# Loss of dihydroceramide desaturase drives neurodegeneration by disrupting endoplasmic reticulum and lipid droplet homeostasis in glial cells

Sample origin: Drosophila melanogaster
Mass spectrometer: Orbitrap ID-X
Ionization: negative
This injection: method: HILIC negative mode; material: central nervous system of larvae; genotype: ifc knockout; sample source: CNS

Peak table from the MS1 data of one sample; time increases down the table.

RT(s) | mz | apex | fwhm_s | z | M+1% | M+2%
361 | 171.006 | 3.8e3 | 9 | - | - | -
361 | 367.047 | 2.3e3 | 15 | - | - | -
361 | 318.096 | 2.2e3 | 7 | - | - | -
361 | 107.050 | 2.0e3 | 19 | - | - | -
361 | 147.056 | 1.8e3 | 35 | - | - | -
363 | 351.092 | 8.2e3 | 9 | - | - | -
363 | 156.030 | 3.0e3 | 7 | - | - | -
363 | 94.030 | 2.8e3 | 11 | - | - | -
363 | 132.929 | 2.6e3 | 13 | - | - | -
363 | 373.075 | 2.0e3 | 7 | - | - | -
365 | 196.023 | 8.5e3 | 9 | - | - | -
365 | 371.071 | 8.1e3 | 7 | - | - | -
365 | 91.029 | 5.9e3 | 9 | - | - | -
365 | 116.934 | 5.5e3 | 11 | - | - | -
365 | 112.040 | 4.8e3 | 13 | - | - | -
365 | 94.013 | 3.6e3 | 13 | - | - | -
365 | 168.050 | 2.3e3 | 29 | - | - | -
365 | 86.025 | 2.3e3 | 9 | - | - | -
365 | 137.940 | 2.1e3 | 11 | - | - | -
367 | 114.020 | 1.4e4 | 75 | - | - | -
367 | 329.060 | 6.8e3 | 7 | - | - | -
367 | 133.040 | 4.1e3 | 7 | - | - | -
367 | 115.003 | 3.7e3 | 13 | - | - | -
367 | 156.030 | 3.6e3 | 15 | - | - | -
367 | 123.056 | 2.9e3 | 46 | - | - | -
367 | 115.040 | 2.6e3 | 17 | - | - | -
367 | 259.018 | 1.8e3 | 7 | - | - | -
369 | 130.049 | 4.7e3 | 6 | - | - | -
369 | 154.012 | 4.4e3 | 7 | - | - | -
369 | 309.082 | 4.1e3 | 7 | - | - | -
369 | 120.057 | 3.7e3 | 18 | - | - | -
369 | 110.025 | 3.2e3 | 9 | - | - | -
369 | 99.926 | 1.8e3 | 11 | - | - | -
371 | 85.029 | 3.7e3 | 18 | - | - | -
371 | 154.942 | 2.6e3 | 19 | - | - | -
371 | 145.050 | 2.2e3 | 20 | - | - | -
371 | 74.991 | 1.9e3 | 29 | - | - | -
372 | 131.045 | 2.4e4 | 13 | - | - | -
372 | 167.044 | 7.2e3 | 13 | - | - | -
372 | 113.034 | 5.5e3 | 16 | - | - | -
372 | 108.020 | 4.0e3 | 13 | - | - | -
372 | 127.050 | 3.8e3 | 7 | - | - | -
372 | 107.934 | 3.3e3 | 14 | - | - | -
374 | 127.051 | 2.2e4 | 9 | - | - | -
374 | 100.986 | 8.7e3 | 148 | - | - | -
374 | 105.936 | 6.7e3 | 56 | - | - | -
374 | 135.045 | 6.3e3 | 15 | - | - | -
374 | 141.030 | 3.9e3 | 9 | - | - | -
374 | 187.097 | 2.7e3 | 35 | - | - | -
374 | 194.868 | 2.2e3 | 31 | - | - | -
376 | 130.087 | 2.2e4 | 78 | - | - | -
376 | 516.158 | 1.6e4 | 9 | - | - | -
376 | 148.040 | 1.4e4 | 158 | - | - | -
376 | 80.965 | 1.3e4 | 165 | - | - | -
376 | 112.051 | 9.7e3 | 24 | - | - | -
376 | 125.900 | 9.2e3 | 69 | - | - | -
376 | 283.259 | 9.1e3 | 14 | - | - | -
376 | 157.123 | 7.9e3 | 31 | - | - | -
376 | 102.020 | 7.7e3 | 35 | - | - | -
376 | 142.051 | 7.3e3 | 29 | - | - | -
376 | 172.063 | 6.4e3 | 88 | - | - | -
376 | 279.233 | 6.0e3 | 12 | - | - | -
376 | 181.052 | 5.4e3 | 65 | - | - | -
376 | 109.041 | 5.1e3 | 14 | - | - | -
376 | 162.031 | 4.7e3 | 38 | - | - | -
376 | 111.056 | 4.7e3 | 20 | - | - | -
376 | 110.025 | 4.6e3 | 22 | - | - | -
376 | 169.098 | 4.5e3 | 28 | - | - | -
376 | 239.140 | 4.4e3 | 13 | - | - | -
376 | 158.082 | 4.3e3 | 11 | - | - | -
376 | 154.026 | 4.1e3 | 35 | - | - | -
376 | 142.041 | 3.9e3 | 41 | - | - | -
376 | 212.835 | 3.9e3 | 56 | - | - | -
376 | 115.051 | 3.9e3 | 18 | - | - | -
376 | 100.040 | 3.8e3 | 12 | - | - | -
376 | 154.942 | 3.7e3 | 14 | - | - | -
376 | 122.025 | 3.3e3 | 20 | - | - | -
376 | 102.019 | 3.2e3 | 11 | - | - | -
376 | 84.009 | 3.1e3 | 14 | - | - | -
376 | 170.036 | 3.1e3 | 61 | - | - | -
376 | 132.057 | 3.1e3 | 54 | - | - | -
376 | 150.056 | 2.9e3 | 29 | - | - | -
376 | 103.015 | 2.9e3 | 16 | - | - | -
376 | 117.018 | 2.9e3 | 14 | - | - | -
376 | 160.025 | 2.8e3 | 25 | - | - | -
376 | 86.025 | 2.8e3 | 11 | - | - | -
376 | 143.107 | 2.8e3 | 24 | - | - | -
376 | 146.024 | 2.7e3 | 16 | - | - | -
376 | 183.067 | 2.7e3 | 14 | - | - | -
376 | 185.082 | 2.7e3 | 29 | - | - | -
376 | 115.076 | 2.6e3 | 16 | - | - | -
376 | 156.057 | 2.5e3 | 35 | - | - | -
376 | 168.020 | 2.5e3 | 16 | - | - | -
376 | 184.051 | 2.1e3 | 18 | - | - | -
376 | 127.040 | 2.0e3 | 76 | - | - | -
376 | 80.975 | 1.9e3 | 22 | - | - | -
378 | 377.086 | 2.4e4 | 9 | - | - | -
378 | 173.495 | 2.3e4 | 9 | - | - | -
378 | 76.970 | 2.0e4 | 20 | - | - | -
378 | 85.277 | 1.9e4 | 9 | - | - | -
378 | 705.208 | 1.8e4 | 11 | 1 | 28 | -
378 | 141.021 | 1.6e4 | 54 | - | - | -
378 | 134.047 | 1.6e4 | 11 | - | - | -
378 | 157.052 | 1.6e4 | 73 | - | - | -
378 | 114.936 | 1.5e4 | 39 | - | - | -
378 | 483.147 | 1.4e4 | 9 | - | - | -
378 | 401.130 | 1.2e4 | 9 | - | - | -
378 | 159.031 | 1.2e4 | 24 | - | - | -
378 | 116.025 | 1.2e4 | 11 | - | - | -
378 | 75.915 | 1.1e4 | 9 | - | - | -
378 | 130.931 | 1.1e4 | 27 | - | - | -
378 | 132.020 | 9.7e3 | 16 | - | - | -
378 | 121.029 | 9.3e3 | 24 | - | - | -
378 | 75.914 | 9.1e3 | 9 | - | - | -
378 | 379.082 | 8.2e3 | 9 | - | - | -
378 | 719.203 | 8.0e3 | 7 | - | - | -
378 | 158.036 | 7.5e3 | 12 | - | - | -
378 | 91.029 | 7.4e3 | 24 | - | - | -
378 | 174.957 | 7.4e3 | 50 | - | - | -
378 | 214.833 | 7.0e3 | 7 | - | - | -
378 | 153.030 | 6.8e3 | 7 | - | - | -
378 | 116.934 | 6.7e3 | 16 | - | - | -
378 | 75.009 | 6.6e3 | 25 | - | - | -
378 | 130.041 | 6.6e3 | 25 | - | - | -
378 | 138.031 | 6.6e3 | 20 | - | - | -
378 | 125.899 | 6.6e3 | 16 | - | - | -
378 | 144.975 | 6.5e3 | 14 | - | - | -
378 | 173.493 | 6.3e3 | 16 | - | - | -
378 | 96.009 | 6.3e3 | 37 | - | - | -
378 | 746.220 | 6.2e3 | 7 | - | - | -
378 | 111.020 | 5.9e3 | 7 | - | - | -
378 | 131.035 | 5.8e3 | 9 | - | - | -
378 | 133.040 | 5.5e3 | 11 | - | - | -
378 | 282.252 | 5.5e3 | 14 | - | - | -
378 | 87.045 | 5.5e3 | 14 | - | - | -
378 | 123.901 | 5.5e3 | 80 | - | - | -
378 | 98.967 | 5.3e3 | 12 | - | - | -
378 | 155.071 | 5.3e3 | 12 | - | - | -
378 | 178.048 | 5.2e3 | 11 | - | - | -
378 | 241.217 | 5.2e3 | 16 | - | - | -
378 | 269.249 | 5.1e3 | 11 | - | - | -
378 | 465.137 | 5.0e3 | 9 | - | - | -
378 | 459.044 | 5.0e3 | 9 | - | - | -
378 | 144.057 | 4.9e3 | 24 | - | - | -
378 | 162.982 | 4.9e3 | 14 | - | - | -
378 | 74.991 | 4.7e3 | 14 | - | - | -
378 | 272.064 | 4.7e3 | 9 | - | - | -
378 | 139.051 | 4.6e3 | 11 | - | - | -
378 | 122.036 | 4.6e3 | 18 | - | - | -
378 | 367.105 | 4.5e3 | 9 | - | - | -
378 | 118.041 | 4.5e3 | 11 | - | - | -
378 | 116.070 | 4.4e3 | 12 | - | - | -
378 | 148.051 | 4.4e3 | 16 | - | - | -
378 | 129.056 | 4.4e3 | 43 | - | - | -
378 | 121.039 | 4.3e3 | 14 | - | - | -
378 | 245.093 | 4.2e3 | 14 | - | - | -
378 | 269.212 | 4.2e3 | 16 | - | - | -
378 | 124.040 | 4.1e3 | 29 | - | - | -
378 | 165.030 | 4.0e3 | 13 | - | - | -
378 | 105.046 | 4.0e3 | 31 | - | - | -
378 | 93.035 | 3.9e3 | 29 | - | - | -
378 | 116.034 | 3.9e3 | 12 | - | - | -
378 | 441.137 | 3.9e3 | 9 | - | - | -
378 | 185.047 | 3.9e3 | 14 | - | - | -
378 | 73.029 | 3.8e3 | 11 | - | - | -
378 | 199.170 | 3.7e3 | 133 | - | - | -
378 | 127.897 | 3.6e3 | 9 | - | - | -
378 | 67.030 | 3.4e3 | 9 | - | - | -
378 | 101.061 | 3.4e3 | 12 | - | - | -
378 | 552.197 | 3.4e3 | 11 | - | - | -
378 | 294.179 | 3.4e3 | 11 | - | - | -
378 | 143.071 | 3.2e3 | 31 | - | - | -
378 | 160.051 | 3.2e3 | 14 | - | - | -
378 | 135.056 | 3.2e3 | 20 | - | - | -
378 | 133.050 | 3.1e3 | 12 | - | - | -
378 | 123.020 | 3.1e3 | 22 | - | - | -
378 | 69.009 | 3.1e3 | 12 | - | - | -
378 | 77.014 | 3.1e3 | 11 | - | - | -
378 | 243.124 | 3.1e3 | 12 | - | - | -
378 | 205.160 | 3.0e3 | 12 | - | - | -
378 | 133.052 | 3.0e3 | 11 | - | - | -
378 | 238.108 | 3.0e3 | 12 | - | - | -
378 | 110.036 | 3.0e3 | 27 | - | - | -
378 | 171.031 | 2.9e3 | 16 | - | - | -
378 | 151.051 | 2.9e3 | 20 | - | - | -
378 | 185.118 | 2.9e3 | 14 | - | - | -
378 | 134.036 | 2.9e3 | 20 | - | - | -
378 | 196.867 | 2.8e3 | 12 | - | - | -
378 | 117.046 | 2.8e3 | 11 | - | - | -
378 | 205.072 | 2.8e3 | 16 | - | - | -
378 | 162.067 | 2.8e3 | 20 | - | - | -
378 | 156.041 | 2.8e3 | 16 | - | - | -
378 | 161.035 | 2.7e3 | 16 | - | - | -
378 | 156.940 | 2.7e3 | 18 | - | - | -
378 | 390.102 | 2.7e3 | 9 | - | - | -
378 | 192.988 | 2.6e3 | 9 | - | - | -
378 | 94.030 | 2.6e3 | 16 | - | - | -
378 | 271.228 | 2.5e3 | 16 | - | - | -
378 | 182.047 | 2.5e3 | 14 | - | - | -
378 | 108.045 | 2.4e3 | 29 | - | - | -
